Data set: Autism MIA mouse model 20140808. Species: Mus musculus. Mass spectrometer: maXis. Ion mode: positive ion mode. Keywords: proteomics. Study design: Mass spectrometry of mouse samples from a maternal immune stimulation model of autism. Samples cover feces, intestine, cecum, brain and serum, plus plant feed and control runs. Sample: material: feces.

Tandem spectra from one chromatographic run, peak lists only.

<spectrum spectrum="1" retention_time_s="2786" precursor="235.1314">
<mzs>167.087 233.120 188.110 222.008 233.160 212.005 167.046</mzs>
<intensities>100 87 73 70 67 64 59</intensities>
</spectrum>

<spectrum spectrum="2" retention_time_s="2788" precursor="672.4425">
<mzs>672.436 669.313 669.501 669.602 670.442 573.741 668.588 670.612 317.207 357.226 559.876 638.936 137.052 369.235 380.247 481.316 670.374 135.117 160.139 339.062 374.222 512.427</mzs>
<intensities>100 25 22 21 18 17 17 15 15 13 13 13 13 13 13 13 13 12 12 12 12 12</intensities>
</spectrum>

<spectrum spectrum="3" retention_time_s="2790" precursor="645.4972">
<mzs>645.491 642.595 642.509 643.429 643.477 643.578 262.247 642.480 643.793 280.177 641.933 643.518 643.758 176.996 205.158 350.213 85.979 228.816 600.438 211.099 193.006 164.011</mzs>
<intensities>100 15 13 13 12 9 9 8 8 8 7 7 7 7 7 7 7 7 7 7 7 6</intensities>
</spectrum>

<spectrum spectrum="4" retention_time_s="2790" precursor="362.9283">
<mzs>226.948 144.980 360.373 158.964 177.091 254.310 361.137 325.205 334.311 360.316 360.203 282.281 361.196 301.817 329.233</mzs>
<intensities>100 44 40 39 39 30 30 28 27 27 26 20 18 10 10</intensities>
</spectrum>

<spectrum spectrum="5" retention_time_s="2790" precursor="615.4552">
<mzs>615.450 613.454 612.424 613.491 602.452 252.281 148.121 566.792 302.201 431.382 238.967 384.121 575.527 612.900 613.927 139.115 613.343 164.919 340.227 380.199 247.832 573.208</mzs>
<intensities>100 85 71 54 33 31 30 30 29 29 28 28 27 27 27 26 26 26 26 25 25 25</intensities>
</spectrum>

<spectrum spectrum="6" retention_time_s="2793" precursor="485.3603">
<mzs>485.356 483.356 482.296 483.312 268.858 468.670 149.108 424.332 216.145 427.356 470.325 483.233 218.164 266.074 349.176 419.361 316.186 415.340 223.090 374.430 377.943 306.193</mzs>
<intensities>100 34 30 30 27 26 23 23 22 22 22 21 21 21 21 21 20 19 19 19 19 18</intensities>
</spectrum>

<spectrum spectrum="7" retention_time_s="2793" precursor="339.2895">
<mzs>306.276 337.106 337.269 337.216 279.110 299.153 315.059 323.147 319.184 135.002 205.903 278.011</mzs>
<intensities>100 86 76 72 64 64 58 52 44 24 12 12</intensities>
</spectrum>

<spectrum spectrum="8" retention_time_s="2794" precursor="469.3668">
<mzs>469.372 466.367 457.284 256.166 467.160 467.389 467.788 443.248 441.334 242.154 202.148 203.119 129.989 213.132 266.983 381.189 350.284 234.147 384.258 454.309 458.280 218.078</mzs>
<intensities>100 98 96 64 58 55 50 45 44 43 41 40 37 37 35 35 35 34 34 34 33 32</intensities>
</spectrum>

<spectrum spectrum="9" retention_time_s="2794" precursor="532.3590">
<mzs>164.009 120.964 465.372 532.365 530.227 369.356 530.832 529.367 529.500 252.263 443.386 122.053 273.244 133.102 108.078 308.134 403.187 463.326 442.294 297.258 439.755 462.282</mzs>
<intensities>100 73 62 53 52 48 45 44 44 43 43 42 42 39 38 38 38 38 37 36 36 35</intensities>
</spectrum>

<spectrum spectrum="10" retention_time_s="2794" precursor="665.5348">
<mzs>599.420 665.528 663.486 600.417 662.515 621.400 662.468 663.437 662.792 384.184 227.174 236.126 523.295 622.422 164.927 406.240 623.415 278.286 362.915 377.081 388.268 663.391</mzs>
<intensities>100 85 52 38 36 33 32 31 27 25 25 24 23 23 23 22 22 21 21 21 21 21</intensities>
</spectrum>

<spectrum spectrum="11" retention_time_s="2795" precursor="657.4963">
<mzs>657.493 654.520 201.108 655.476 654.453 591.506 169.059 411.253 636.354 592.530 234.159 640.429 226.067 350.172 270.314 264.270 343.278 655.782 136.006 202.159 589.526 609.792</mzs>
<intensities>100 69 66 55 52 43 38 37 37 36 35 35 34 34 32 31 31 31 30 30 30 30</intensities>
</spectrum>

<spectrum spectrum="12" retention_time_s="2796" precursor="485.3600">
<mzs>483.349 485.354 483.249 142.956 104.991 388.710 195.000 401.946 166.088 216.150 190.130 208.125 482.314 482.357 149.129 225.045 482.432 284.265 425.298 419.324 92.959 234.137</mzs>
<intensities>100 78 50 31 30 30 29 29 28 27 26 26 26 26 25 25 25 24 24 23 22 22</intensities>
</spectrum>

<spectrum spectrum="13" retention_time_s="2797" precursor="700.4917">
<mzs>700.488 226.948 698.483 561.485 164.003 430.913 697.428 537.479 676.385 688.216 271.855 109.097 184.073 402.297 120.970 578.503 117.095 263.250 424.212 243.146 651.211 698.636</mzs>
<intensities>100 71 52 47 39 37 36 34 34 33 33 31 31 30 28 28 27 27 26 25 25 25</intensities>
</spectrum>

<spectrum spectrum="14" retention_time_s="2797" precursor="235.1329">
<mzs>152.080 233.077 199.878 223.773 143.025 186.088</mzs>
<intensities>100 98 78 78 67 67</intensities>
</spectrum>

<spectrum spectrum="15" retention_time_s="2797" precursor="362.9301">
<mzs>226.948 158.962 124.046 228.194 354.086 294.948 346.283 207.171 251.246 226.018 296.980 136.872 286.294 361.238 224.109 361.204 360.226 361.357 361.071 139.908 213.097 344.170</mzs>
<intensities>100 86 50 42 36 35 35 34 34 33 33 32 32 29 29 29 28 27 27 23 23 19</intensities>
</spectrum>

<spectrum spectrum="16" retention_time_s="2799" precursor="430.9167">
<mzs>226.950 429.370 105.128 165.090 386.405 255.075 294.958 257.191 428.335 151.107 255.202 358.011 365.323 93.001 291.295 429.248 226.982 139.145 228.155 333.175 294.933 428.287</mzs>
<intensities>100 52 31 27 27 26 26 26 26 25 25 25 25 25 25 25 24 23 23 23 22 22</intensities>
</spectrum>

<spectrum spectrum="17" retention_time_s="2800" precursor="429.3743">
<mzs>427.348 427.291 226.951 158.963 369.352 110.102 178.093 411.354 427.190 151.147 61.910 175.115 165.091 177.089 133.098 220.106 353.106 120.965 124.122 313.279 361.208 415.229</mzs>
<intensities>100 76 70 51 47 45 45 45 45 44 43 43 42 40 38 38 38 36 36 36 36 36</intensities>
</spectrum>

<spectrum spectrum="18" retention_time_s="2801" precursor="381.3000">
<mzs>381.295 379.283 226.946 292.922 135.001 321.329 364.309 375.954 201.097 379.389 165.108 243.866 276.190 299.252 379.133 218.754 209.959 261.263 191.074 319.258 320.157 320.253</mzs>
<intensities>100 44 8 8 7 7 7 7 6 6 6 6 6 6 6 6 6 6 5 5 5 5</intensities>
</spectrum>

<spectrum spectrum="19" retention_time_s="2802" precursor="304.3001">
<mzs>304.301 287.196 263.014 235.234 173.095 242.923 134.097 186.944 285.278 289.160 254.807 242.112</mzs>
<intensities>100 26 23 23 22 21 20 19 16 7 6 3</intensities>
</spectrum>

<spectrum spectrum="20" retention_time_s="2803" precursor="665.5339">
<mzs>665.533 663.494 599.448 628.411 663.355 663.483 601.481 523.485 663.116 306.242 329.133 200.008 337.249 603.147 662.479 101.074 365.207 584.353 284.263 629.422 277.220 421.224</mzs>
<intensities>100 75 62 42 35 34 32 31 30 25 24 23 23 23 23 22 22 22 22 22 22 22</intensities>
</spectrum>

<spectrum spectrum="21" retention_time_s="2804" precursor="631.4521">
<mzs>631.448 158.965 164.920 629.409 561.511 560.507 628.924 322.358 629.464 628.492 629.271 567.538 496.387 162.064 211.108 426.403 321.166 173.025 431.923 235.128 351.991 149.093</mzs>
<intensities>100 41 40 39 38 36 36 33 31 30 29 27 27 26 24 23 23 22 22 22 21 20</intensities>
</spectrum>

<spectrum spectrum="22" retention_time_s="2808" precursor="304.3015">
<mzs>304.301 212.251 289.919 158.963 206.225 302.301 290.259 250.742</mzs>
<intensities>100 86 65 63 60 52 42 38</intensities>
</spectrum>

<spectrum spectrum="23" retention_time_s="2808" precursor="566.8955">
<mzs>362.928 564.495 226.950 430.902 509.352 239.077 496.439 169.185 461.726 124.996 273.935 498.914 158.965 455.314 563.503 564.849 520.533 562.443 252.130 498.949 551.377 503.365</mzs>
<intensities>100 88 72 65 50 50 50 49 48 47 47 46 44 44 44 43 42 41 40 40 40 39</intensities>
</spectrum>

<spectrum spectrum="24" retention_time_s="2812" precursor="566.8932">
<mzs>226.951 158.964 564.378 362.925 552.541 563.301 563.413 496.392 495.383 547.412 349.254 236.160 220.966 564.489 145.057 430.923 388.320 565.359 362.972 564.454 417.369 142.935</mzs>
<intensities>100 85 80 75 51 51 48 48 47 45 45 44 41 41 40 40 39 39 38 38 37 36</intensities>
</spectrum>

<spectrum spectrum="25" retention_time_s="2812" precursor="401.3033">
<mzs>401.300 265.965 265.280 358.155 162.019 244.971 147.121 336.056 221.981 195.078 399.213 398.327 360.325 321.972 398.900 197.972 358.324 399.257 275.973 140.946</mzs>
<intensities>100 51 43 41 38 38 36 35 34 29 29 28 28 27 27 25 25 20 18 6</intensities>
</spectrum>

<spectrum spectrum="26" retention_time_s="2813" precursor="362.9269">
<mzs>158.964 226.951 361.250 280.154 332.208 361.197 265.060 264.154 316.232 193.081 315.221 226.013 361.140 294.075 176.117 303.229 228.952 361.303 266.129 307.175 149.171</mzs>
<intensities>100 84 27 23 22 22 21 20 20 19 19 18 18 17 16 16 14 14 12 9 3</intensities>
</spectrum>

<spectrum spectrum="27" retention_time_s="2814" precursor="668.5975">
<mzs>665.522 666.535 599.440 668.592 379.262 665.449 666.373 347.231 226.952 237.181 648.758 666.647 654.286 421.191 314.981 408.254 142.940 164.924 352.998 356.207 471.313 635.527</mzs>
<intensities>100 98 92 81 77 66 64 54 50 48 48 43 43 42 41 41 40 40 40 40 40 40</intensities>
</spectrum>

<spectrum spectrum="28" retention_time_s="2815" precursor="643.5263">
<mzs>640.502 643.519 641.466 262.260 606.402 579.371 147.119 315.233 456.326 164.925 606.870 641.774 527.407 58.927 230.157 318.170 510.135 219.049 379.255 626.493 287.000 337.229</mzs>
<intensities>100 100 98 55 50 47 45 44 42 41 41 41 41 40 40 40 40 39 39 39 38 38</intensities>
</spectrum>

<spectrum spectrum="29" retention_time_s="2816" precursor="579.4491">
<mzs>579.449 576.395 576.479 142.942 577.466 577.276 577.358 535.247 372.169 135.053 145.086 198.970 576.787 515.223 511.395 216.989 563.446 576.543 241.159 415.346 548.834 577.378</mzs>
<intensities>100 88 73 51 50 44 42 40 37 36 36 35 35 33 32 30 30 30 29 28 28 28</intensities>
</spectrum>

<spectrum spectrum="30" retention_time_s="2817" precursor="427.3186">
<mzs>427.313 385.183 226.958 219.131 165.094 425.368 158.965 364.899 303.239 149.040 247.170 256.232 271.204 333.062 315.224 362.926 161.124 221.196 382.161 327.206 149.098 163.112</mzs>
<intensities>100 89 77 65 54 54 44 42 42 40 39 39 39 38 37 37 35 35 35 34 33 32</intensities>
</spectrum>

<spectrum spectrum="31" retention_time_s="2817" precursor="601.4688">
<mzs>601.462 599.511 599.454 401.298 244.178 577.352 287.194 362.173 531.165 125.028 395.230 132.047 437.141 322.186 556.043 264.294 597.239 178.998 392.299 435.397 454.234 556.456</mzs>
<intensities>100 33 23 22 18 18 17 16 16 15 14 14 14 13 13 13 13 13 13 13 13 13</intensities>
</spectrum>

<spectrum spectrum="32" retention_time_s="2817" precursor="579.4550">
<mzs>562.395 577.290 515.229 198.972 513.258 514.268 577.455 576.391 576.506 512.364 291.153 49.991 576.460 174.942 514.234 577.364 158.967 323.144 152.029 481.225 190.131 243.085</mzs>
<intensities>100 96 82 78 76 74 64 62 62 55 53 52 52 51 50 47 46 46 43 43 42 42</intensities>
</spectrum>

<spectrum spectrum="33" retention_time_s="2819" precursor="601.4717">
<mzs>142.937 599.492 395.882 469.361 264.264 599.577 598.448 481.276 537.302 148.015 598.500 525.936 599.270 248.108 286.180 599.850 294.149 329.244 317.222 598.413 266.161 356.225</mzs>
<intensities>100 98 85 84 71 69 65 63 63 62 62 60 58 57 55 55 52 52 51 51 50 50</intensities>
</spectrum>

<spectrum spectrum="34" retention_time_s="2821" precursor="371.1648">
<mzs>371.161 243.013 350.142 157.156 339.179 303.128 369.265 369.123 148.000 142.933 148.131</mzs>
<intensities>100 27 22 22 20 20 14 14 13 9 3</intensities>
</spectrum>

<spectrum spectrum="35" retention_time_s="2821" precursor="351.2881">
<mzs>351.289 349.189 349.265 319.323 295.269 176.127 219.796 293.168 226.964</mzs>
<intensities>100 50 37 33 22 22 21 18 14</intensities>
</spectrum>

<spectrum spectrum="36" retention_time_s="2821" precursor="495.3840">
<mzs>226.950 158.965 427.308 234.150 215.133 481.343 188.106 216.137 493.254 331.846 324.231 428.312 219.153 169.073 290.314 294.885 155.926 382.245 185.129 190.083 369.251 395.098</mzs>
<intensities>100 41 40 30 27 26 25 24 23 22 22 21 20 19 18 18 17 17 17 17 17 17</intensities>
</spectrum>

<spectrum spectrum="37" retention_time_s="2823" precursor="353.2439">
<mzs>353.244 351.277 315.221 304.770 246.974 284.298 145.099 245.147 336.251 110.905 349.936</mzs>
<intensities>100 25 23 21 19 19 17 16 14 11 7</intensities>
</spectrum>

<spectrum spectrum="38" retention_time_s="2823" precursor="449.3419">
<mzs>381.302 447.281 379.258 382.296 447.321 160.123 399.712 174.946 235.127 226.978 357.193 242.920 158.960 269.127 316.227 366.239 425.350 326.823 365.231 263.113 375.934 383.309</mzs>
<intensities>100 77 60 59 58 40 40 39 36 36 36 35 34 33 33 33 33 32 31 30 29 29</intensities>
</spectrum>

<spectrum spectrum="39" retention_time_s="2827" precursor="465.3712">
<mzs>401.302 463.354 333.965 362.126 401.423 424.821 211.096 347.297 463.268 427.296 144.996 327.791 357.844 399.303 438.495 158.973 367.260 410.212 401.357 419.242 184.057 197.976</mzs>
<intensities>100 68 38 37 28 27 24 24 24 23 22 22 22 21 21 21 21 19 18 18 17 17</intensities>
</spectrum>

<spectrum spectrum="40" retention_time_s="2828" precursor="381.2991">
<mzs>315.233 379.270 109.969 259.092 361.907 251.168 285.114 361.087 158.960 226.949 343.141 378.325 379.734 146.095 210.043 330.877 298.187 310.333 379.153 174.941 379.122 154.082</mzs>
<intensities>100 87 53 50 50 46 46 46 44 43 43 42 42 37 36 34 33 32 27 26 24 22</intensities>
</spectrum>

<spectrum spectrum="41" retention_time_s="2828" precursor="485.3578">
<mzs>485.351 483.247 353.243 425.332 465.229 104.993 483.387 233.141 459.400 483.291 416.142 124.943 395.158 417.323 326.253 445.276 373.283 155.894 310.310 466.266 142.941 445.192</mzs>
<intensities>100 92 53 40 38 35 34 33 33 32 31 29 28 28 27 27 27 26 26 26 25 25</intensities>
</spectrum>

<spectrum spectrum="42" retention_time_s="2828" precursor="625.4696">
<mzs>489.221 353.242 560.511 623.374 561.519 622.366 401.293 341.307 510.294 623.452 623.559 555.366 158.965 198.988 349.186 513.570 558.256 210.017 425.294 401.318 591.444 592.383</mzs>
<intensities>100 79 75 47 33 33 32 31 28 28 28 27 27 26 26 26 26 25 24 24 24 24</intensities>
</spectrum>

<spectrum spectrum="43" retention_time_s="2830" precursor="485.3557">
<mzs>485.355 353.241 124.939 135.163 482.381 117.052 123.116 211.036 465.235 483.248 353.753 423.983 427.347 465.274 133.049 466.228 421.244 482.319 441.286 483.800 142.939 445.276</mzs>
<intensities>100 93 50 50 48 48 45 41 41 40 38 38 38 36 34 34 33 33 32 32 31 31</intensities>
</spectrum>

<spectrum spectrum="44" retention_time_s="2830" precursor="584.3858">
<mzs>584.381 158.964 378.897 198.971 469.366 513.253 446.875 449.331 315.235 167.053 243.944 409.187 164.924 447.888 502.853 110.067 562.380 391.216 581.281 164.004 187.145 381.205</mzs>
<intensities>100 51 47 40 31 31 30 30 26 25 24 24 24 24 24 23 23 23 23 22 22 22</intensities>
</spectrum>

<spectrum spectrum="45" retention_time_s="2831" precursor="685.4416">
<mzs>685.441 683.501 353.244 380.261 619.460 617.589 650.470 650.420 281.253 441.362 332.235 176.994 304.213 518.344 651.423 204.021 616.271 548.505 652.359 142.941 221.146 384.013</mzs>
<intensities>100 41 32 25 22 20 19 16 16 16 15 15 15 15 15 15 15 14 14 14 14 14</intensities>
</spectrum>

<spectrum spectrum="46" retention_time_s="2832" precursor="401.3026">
<mzs>401.297 283.269 336.295 283.240 298.729 315.252 265.976 399.204 399.151 226.949 399.278 377.860 317.317 358.168 369.378 384.210 325.785 361.998 335.245 399.323 136.073 399.161</mzs>
<intensities>100 11 10 9 9 8 8 8 7 7 7 7 7 7 7 7 6 6 6 6 6 6</intensities>
</spectrum>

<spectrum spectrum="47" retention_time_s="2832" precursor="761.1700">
<mzs>353.240 198.974 489.209 759.539 226.951 184.077 158.968 354.240 758.556 625.184 427.301 401.295 624.858 691.316 353.302 421.219 451.198 599.264 749.222 451.328 478.304 448.209</mzs>
<intensities>100 55 54 49 48 46 39 38 38 37 36 34 31 30 30 29 29 28 28 27 27 26</intensities>
</spectrum>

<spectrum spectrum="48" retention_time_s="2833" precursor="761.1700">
<mzs>353.243 758.571 489.212 226.949 421.225 242.922 625.172 353.314 741.160 759.572 759.617 757.543 467.321 414.268 427.300 146.973 383.263 464.259 482.267 145.022 364.897 490.212</mzs>
<intensities>100 48 43 41 35 28 27 26 26 26 24 23 23 22 22 21 21 21 21 20 20 20</intensities>
</spectrum>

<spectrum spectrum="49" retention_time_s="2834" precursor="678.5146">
<mzs>675.465 676.506 538.486 676.482 537.491 463.221 227.953 235.126 359.912 452.199 675.560 226.024 489.228 513.369 553.206 57.902 115.041 612.399 628.909 265.975 457.368 592.351</mzs>
<intensities>100 63 57 53 50 45 44 44 44 44 43 42 42 42 41 40 40 39 37 36 35 34</intensities>
</spectrum>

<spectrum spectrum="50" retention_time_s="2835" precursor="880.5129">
<mzs>793.480 402.292 469.356 880.519 638.438 794.472 552.392 117.990 437.198 743.240 451.351 877.565 489.220 537.305 242.915 362.923 446.882 795.255 378.910 650.194 369.215 465.208</mzs>
<intensities>100 70 65 64 61 57 55 54 51 51 50 50 48 47 46 46 46 46 44 44 44 44</intensities>
</spectrum>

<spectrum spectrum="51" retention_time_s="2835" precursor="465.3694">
<mzs>465.366 401.301 462.358 463.353 388.272 395.234 397.245 462.279 423.349 289.141 338.257 226.953 309.231 423.967 243.743 260.885 420.221 421.306 463.494 357.150 201.168 244.930</mzs>
<intensities>100 51 50 47 30 25 25 23 22 21 21 20 20 19 18 18 18 18 18 17 16 16</intensities>
</spectrum>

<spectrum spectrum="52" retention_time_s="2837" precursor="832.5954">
<mzs>226.952 427.323 207.997 146.980 353.240 625.209 428.325 429.401 649.526 286.958 694.156 623.260 359.770 489.255 651.525 490.227 653.604 467.354 650.517 693.192 341.308 341.287</mzs>
<intensities>100 98 65 59 56 51 49 47 46 41 38 37 36 36 36 35 35 34 33 33 32 32</intensities>
</spectrum>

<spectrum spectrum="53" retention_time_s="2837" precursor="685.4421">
<mzs>685.437 353.240 683.497 683.441 478.193 615.420 681.500 176.994 226.950 393.268 407.279 629.546 348.262 174.939 192.071 485.412 545.482 565.299 360.272 518.612 218.922 513.251</mzs>
<intensities>100 84 70 29 28 28 23 22 22 22 21 21 19 18 18 18 18 18 18 18 17 17</intensities>
</spectrum>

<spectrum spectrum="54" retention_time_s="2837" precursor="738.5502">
<mzs>738.554 401.302 185.038 674.247 735.486 736.471 671.544 584.353 341.277 226.949 668.579 695.335 424.315 592.355 284.226 733.977 164.009 265.961 568.404 672.606 736.567 420.339</mzs>
<intensities>100 37 29 23 23 22 21 19 17 17 17 17 16 15 15 15 14 14 14 14 14 14</intensities>
</spectrum>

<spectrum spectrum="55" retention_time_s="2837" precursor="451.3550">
<mzs>381.299 449.335 451.350 187.030 335.265 92.001 380.312 383.289 330.194 148.109 381.345 371.162 190.054 284.759 353.249 413.324 437.203 379.231 449.395 364.333 385.186 413.243</mzs>
<intensities>100 84 82 40 39 38 38 37 36 34 34 33 32 32 31 31 31 30 30 28 28 28</intensities>
</spectrum>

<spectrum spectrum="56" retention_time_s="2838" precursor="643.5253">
<mzs>607.385 641.481 641.524 505.251 606.400 242.918 641.922 124.925 200.134 230.147 375.306 599.296 606.867 157.103 164.919 641.425 575.483 311.111 599.235 601.294 106.952 247.832</mzs>
<intensities>100 100 96 90 79 73 70 64 64 64 60 60 60 59 59 59 57 56 56 56 55 55</intensities>
</spectrum>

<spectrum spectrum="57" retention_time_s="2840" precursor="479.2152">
<mzs>479.219 436.350 258.181 475.371 435.359 226.028 259.209 286.147 445.265 293.254 476.334 477.269 301.152 341.256 281.741 438.348 435.414 406.305 408.335 458.380 124.939 307.231</mzs>
<intensities>100 86 71 64 63 55 53 53 50 50 45 43 42 42 41 39 37 36 36 36 35 35</intensities>
</spectrum>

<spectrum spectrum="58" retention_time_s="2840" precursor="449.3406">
<mzs>447.290 381.304 449.339 189.052 337.205 447.321 446.331 242.929 380.264 187.042 226.944 243.929 304.158 405.291 447.361 178.128 243.234 393.189 447.765 447.143 351.219 371.151</mzs>
<intensities>100 82 74 46 44 43 40 38 36 35 34 34 34 34 34 34 34 33 31 30 30 30</intensities>
</spectrum>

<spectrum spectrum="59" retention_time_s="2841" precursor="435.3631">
<mzs>433.234 435.357 187.230 433.301 365.322 195.001 354.237 418.297 433.388 370.222 397.210 423.502 433.330 392.245 122.060 369.732 432.337 155.005 225.183 371.167 282.342 369.211</mzs>
<intensities>100 59 45 37 35 32 32 32 30 29 29 29 29 25 24 24 24 24 24 22 22 22</intensities>
</spectrum>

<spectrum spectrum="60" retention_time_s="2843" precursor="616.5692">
<mzs>584.879 584.379 614.463 585.389 569.178 614.383 337.230 584.911 614.888 452.390 584.570 613.414 263.179 327.220 378.914 482.220 401.278 326.185 164.917 552.326 267.130 598.386</mzs>
<intensities>100 90 80 71 69 65 62 57 54 53 52 51 50 50 50 50 50 49 48 48 47 47</intensities>
</spectrum>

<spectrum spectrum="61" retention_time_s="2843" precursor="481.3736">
<mzs>479.212 481.375 465.228 124.938 478.280 147.998 382.239 466.246 300.228 436.377 104.997 409.964 479.357 205.153 256.153 418.113 431.200 468.064 174.090 358.233 461.207 106.962</mzs>
<intensities>100 73 48 43 32 31 30 28 28 28 26 25 25 24 24 23 23 22 21 21 21 21</intensities>
</spectrum>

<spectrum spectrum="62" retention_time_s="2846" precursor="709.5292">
<mzs>707.503 707.399 705.525 353.241 490.196 705.418 644.420 639.367 337.259 427.306 573.203 338.231 337.226 129.987 239.145 260.952 644.538 161.129 177.068 184.079 220.948 240.071</mzs>
<intensities>100 73 66 58 55 54 53 52 51 51 51 49 48 47 47 47 47 45 45 45 45 45</intensities>
</spectrum>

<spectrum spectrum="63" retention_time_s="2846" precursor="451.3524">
<mzs>449.337 381.296 449.375 190.059 381.342 142.938 158.973 287.048 434.252 155.009 187.032 449.296 317.269 387.263 382.304 338.359 433.299 385.155 243.941 361.291 180.987 437.286</mzs>
<intensities>100 54 47 40 40 39 34 34 34 33 33 33 32 31 30 30 30 28 27 27 26 26</intensities>
</spectrum>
